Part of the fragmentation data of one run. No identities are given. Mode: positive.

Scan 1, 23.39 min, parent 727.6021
- s above 33% of base peak: 727.5970
- m 8-33%: 137.0690
- w below 8%: 613.5186, 614.5220

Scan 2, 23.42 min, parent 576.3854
- s above 33% of base peak: 576.3860
- w below 8%: 265.9641

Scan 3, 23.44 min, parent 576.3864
- s above 33% of base peak: 576.3855
- w below 8%: 575.4139

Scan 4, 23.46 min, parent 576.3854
- s above 33% of base peak: 576.3859
- w below 8%: 265.9630

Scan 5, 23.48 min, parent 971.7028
- s above 33% of base peak: 971.7014

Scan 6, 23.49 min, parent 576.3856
- s above 33% of base peak: 576.3855
- w below 8%: 166.0909, 265.9614

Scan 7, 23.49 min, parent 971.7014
- s above 33% of base peak: 971.7020

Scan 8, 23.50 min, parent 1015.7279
- s above 33% of base peak: 1015.7281
- w below 8%: 815.5504, 733.4739

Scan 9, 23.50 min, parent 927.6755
- s above 33% of base peak: 927.6752

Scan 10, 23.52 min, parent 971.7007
- s above 33% of base peak: 971.7015
- w below 8%: 771.5276, 689.4457

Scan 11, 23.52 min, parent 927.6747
- s above 33% of base peak: 927.6758
- w below 8%: 750.5806, 645.4215

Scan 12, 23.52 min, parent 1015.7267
- s above 33% of base peak: 1015.7286
- w below 8%: 733.4733, 815.5509

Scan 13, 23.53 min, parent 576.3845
- s above 33% of base peak: 576.3864
- w below 8%: 575.4128

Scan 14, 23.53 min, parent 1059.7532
- s above 33% of base peak: 1059.7543
- w below 8%: 777.4975, 467.3225, 859.5750, 860.5773

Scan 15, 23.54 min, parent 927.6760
- s above 33% of base peak: 927.6752
- w below 8%: 645.4189

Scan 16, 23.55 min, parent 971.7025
- s above 33% of base peak: 971.7014
- w below 8%: 689.4451

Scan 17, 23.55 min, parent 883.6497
- s above 33% of base peak: 883.6494
- w below 8%: 749.5800, 750.5822, 467.3239, 817.5690

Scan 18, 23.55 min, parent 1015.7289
- s above 33% of base peak: 1015.7275

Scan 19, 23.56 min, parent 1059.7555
- s above 33% of base peak: 1059.7542
- w below 8%: 467.3223, 777.4945, 859.5745

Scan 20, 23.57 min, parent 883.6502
- s above 33% of base peak: 883.6487
- w below 8%: 749.5792, 750.5822, 467.3240, 601.3943

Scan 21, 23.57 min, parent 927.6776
- s above 33% of base peak: 927.6756
- w below 8%: 645.4194, 749.5781

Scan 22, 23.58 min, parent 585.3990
- s above 33% of base peak: 585.3978
- w below 8%: 584.3711, 584.8743

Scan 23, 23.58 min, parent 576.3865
- s above 33% of base peak: 576.3853
- w below 8%: 575.4119

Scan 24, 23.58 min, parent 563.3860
- s above 33% of base peak: 563.3845
- w below 8%: 226.9516, 561.3983, 90.9769

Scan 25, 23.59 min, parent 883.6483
- s above 33% of base peak: 883.6478
- w below 8%: 749.5773, 750.5807, 467.3211, 601.3902

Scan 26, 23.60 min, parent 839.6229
- s above 33% of base peak: 839.6222
- w below 8%: 90.9767

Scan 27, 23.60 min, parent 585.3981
- s above 33% of base peak: 585.3976
- w below 8%: 584.3726, 584.8731

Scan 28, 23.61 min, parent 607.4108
- s above 33% of base peak: 607.4100
- w below 8%: 576.3832, 576.8864, 265.9630, 605.4239

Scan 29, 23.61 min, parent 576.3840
- s above 33% of base peak: 576.3846
- w below 8%: 575.4132, 575.3774

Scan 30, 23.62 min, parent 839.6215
- s above 33% of base peak: 839.6221

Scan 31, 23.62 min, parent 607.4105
- s above 33% of base peak: 607.4109
- w below 8%: 576.3856, 576.8881, 265.9629, 227.2015, 309.2779, 226.9510, 129.9877

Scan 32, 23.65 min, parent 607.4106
- s above 33% of base peak: 607.4109
- w below 8%: 576.3857, 265.9624, 576.8875, 227.2014, 605.4241

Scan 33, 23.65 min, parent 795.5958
- s above 33% of base peak: 795.5960

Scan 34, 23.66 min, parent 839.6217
- s above 33% of base peak: 839.6218

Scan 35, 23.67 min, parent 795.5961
- s above 33% of base peak: 795.5958

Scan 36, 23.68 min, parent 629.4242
- s above 33% of base peak: 629.4248
- w below 8%: 309.2802, 227.2023, 598.4019

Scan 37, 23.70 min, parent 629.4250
- s above 33% of base peak: 629.4241
- w below 8%: 227.2013, 309.2789

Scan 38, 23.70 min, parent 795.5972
- s above 33% of base peak: 795.5958

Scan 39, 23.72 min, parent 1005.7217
- s above 33% of base peak: 1005.7222

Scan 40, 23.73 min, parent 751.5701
- s above 33% of base peak: 751.5705, 749.5787
- w below 8%: 749.5132, 467.3227

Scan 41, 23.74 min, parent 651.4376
- s above 33% of base peak: 651.4373
- w below 8%: 227.2004, 309.2803

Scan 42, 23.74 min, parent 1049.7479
- s above 33% of base peak: 1049.7491

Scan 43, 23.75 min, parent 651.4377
- s above 33% of base peak: 651.4375
- w below 8%: 227.2010

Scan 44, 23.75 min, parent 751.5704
- s above 33% of base peak: 751.5698, 749.5783
- w below 8%: 467.3226, 749.5126, 177.0619

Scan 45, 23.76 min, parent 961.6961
- s above 33% of base peak: 961.6959

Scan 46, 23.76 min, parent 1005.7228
- s above 33% of base peak: 1005.7228

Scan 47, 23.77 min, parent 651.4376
- s above 33% of base peak: 651.4380
- w below 8%: 227.2006, 309.2814

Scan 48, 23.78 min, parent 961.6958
- s above 33% of base peak: 961.6971

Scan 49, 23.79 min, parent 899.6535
- s above 33% of base peak: 899.6544

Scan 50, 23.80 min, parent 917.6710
- s above 33% of base peak: 917.6694
- w below 8%: 915.6298, 789.6080, 716.4503

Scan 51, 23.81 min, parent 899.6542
- s above 33% of base peak: 899.6541
- w below 8%: 257.0810, 833.6369

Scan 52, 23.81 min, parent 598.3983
- s above 33% of base peak: 598.3986
- w below 8%: 596.3840

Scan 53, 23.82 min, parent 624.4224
- s above 33% of base peak: 624.4220
- w below 8%: 623.5010

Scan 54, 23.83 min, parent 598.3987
- s above 33% of base peak: 598.3989

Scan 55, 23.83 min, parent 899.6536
- s above 33% of base peak: 899.6525
- w below 8%: 833.6366

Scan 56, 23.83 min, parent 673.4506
- s above 33% of base peak: 673.4503

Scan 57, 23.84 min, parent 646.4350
- s above 33% of base peak: 646.4346

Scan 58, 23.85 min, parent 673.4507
- s above 33% of base peak: 673.4503
- w below 8%: 227.2014, 309.2800

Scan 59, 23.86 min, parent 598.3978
- s above 33% of base peak: 598.3978
- w below 8%: 89.0591

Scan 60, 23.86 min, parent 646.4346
- s above 33% of base peak: 646.4337

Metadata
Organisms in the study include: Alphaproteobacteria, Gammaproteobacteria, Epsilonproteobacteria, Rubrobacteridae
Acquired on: maXis
Study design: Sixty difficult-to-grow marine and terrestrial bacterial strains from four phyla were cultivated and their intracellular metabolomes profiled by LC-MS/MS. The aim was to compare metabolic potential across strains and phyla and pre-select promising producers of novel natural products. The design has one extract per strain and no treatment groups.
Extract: acetone extract of biomass
Material: bacterial cells
Method: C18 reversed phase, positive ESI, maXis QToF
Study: A metabolomics toolbox to assess and compare the metabolic potential of unexplored recalcitrant bacteria
